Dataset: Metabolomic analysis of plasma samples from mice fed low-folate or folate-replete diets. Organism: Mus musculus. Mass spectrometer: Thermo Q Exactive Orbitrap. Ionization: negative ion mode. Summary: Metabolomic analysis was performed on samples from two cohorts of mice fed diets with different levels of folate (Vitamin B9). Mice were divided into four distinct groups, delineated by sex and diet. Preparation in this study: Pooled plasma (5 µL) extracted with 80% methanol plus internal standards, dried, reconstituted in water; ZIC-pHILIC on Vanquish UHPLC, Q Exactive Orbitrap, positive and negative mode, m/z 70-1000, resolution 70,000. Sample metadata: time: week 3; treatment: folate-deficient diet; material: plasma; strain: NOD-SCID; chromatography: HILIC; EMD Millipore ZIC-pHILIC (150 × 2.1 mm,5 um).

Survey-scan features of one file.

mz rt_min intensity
966.688 9.19 4.9e4
209.024 9.19 4.8e4
155.035 9.19 4.7e4
221.183 9.19 4.5e4
93.019 9.19 4.5e4
632.139 9.19 4.0e4
96.009 9.19 3.9e4
370.114 9.21 1.7e5
169.099 9.21 1.6e5
99.009 9.21 1.2e5
72.993 9.21 1.2e5
139.985 9.21 8.8e4
417.189 9.21 8.1e4
249.047 9.21 7.7e4
227.104 9.21 7.4e4
393.102 9.21 6.9e4
185.046 9.21 6.7e4
550.177 9.21 5.8e4
329.097 9.21 4.9e4
85.009 9.21 4.2e4
77.970 9.21 4.1e4
887.820 9.21 4.0e4
607.137 9.21 4.0e4
342.997 9.21 3.9e4
554.160 9.23 2.9e5
535.157 9.23 2.3e5
97.030 9.23 1.4e5
187.109 9.23 1.3e5
807.017 9.23 8.3e4
235.032 9.23 7.3e4
334.106 9.23 6.6e4
278.929 9.23 6.5e4
280.926 9.23 6.1e4
331.125 9.23 6.1e4
207.037 9.23 5.7e4
164.072 9.23 4.9e4
473.240 9.23 4.7e4
457.168 9.23 4.4e4
155.072 9.23 4.2e4
367.082 9.25 3.1e5
239.065 9.25 3.0e5
438.985 9.25 1.7e5
203.021 9.25 1.6e5
145.017 9.25 1.2e5
523.060 9.25 9.0e4
140.072 9.25 9.0e4
213.050 9.25 7.7e4
703.212 9.25 7.5e4
534.160 9.25 7.4e4
470.083 9.25 6.6e4
82.030 9.25 5.5e4
297.084 9.25 5.1e4
145.081 9.25 4.6e4
213.041 9.25 4.4e4
113.061 9.25 4.2e4
181.088 9.25 3.8e4
356.150 9.27 3.2e5
403.103 9.27 2.3e5
187.073 9.27 2.1e5
227.065 9.27 1.7e5
237.062 9.27 1.4e5
495.165 9.27 1.4e5
322.114 9.27 1.3e5
549.057 9.27 1.1e5
333.112 9.27 9.1e4
529.059 9.27 9.0e4
548.060 9.27 6.9e4
259.094 9.27 6.0e4
894.591 9.27 5.7e4
185.155 9.27 5.2e4
357.078 9.27 5.2e4
215.093 9.27 4.2e4
243.088 9.27 3.7e4
94.984 9.27 3.5e4
333.050 9.27 3.4e4
451.081 9.27 3.4e4
109.041 9.29 3.1e5
481.165 9.29 2.8e5
385.093 9.29 1.7e5
329.088 9.29 1.6e5
108.013 9.29 1.5e5
288.076 9.29 1.4e5
231.099 9.29 1.1e5
170.046 9.29 1.0e5
503.147 9.29 1.0e5
217.072 9.29 8.5e4
397.005 9.29 7.6e4
475.166 9.29 6.0e4
236.106 9.29 5.8e4
205.018 9.29 5.6e4
74.025 9.29 5.4e4
123.009 9.29 3.5e4
173.046 9.31 2.8e5
309.110 9.31 2.2e5
79.957 9.31 2.2e5
459.170 9.31 1.3e5
239.141 9.31 1.0e5
475.148 9.31 8.4e4
514.103 9.31 7.8e4
101.072 9.31 7.3e4
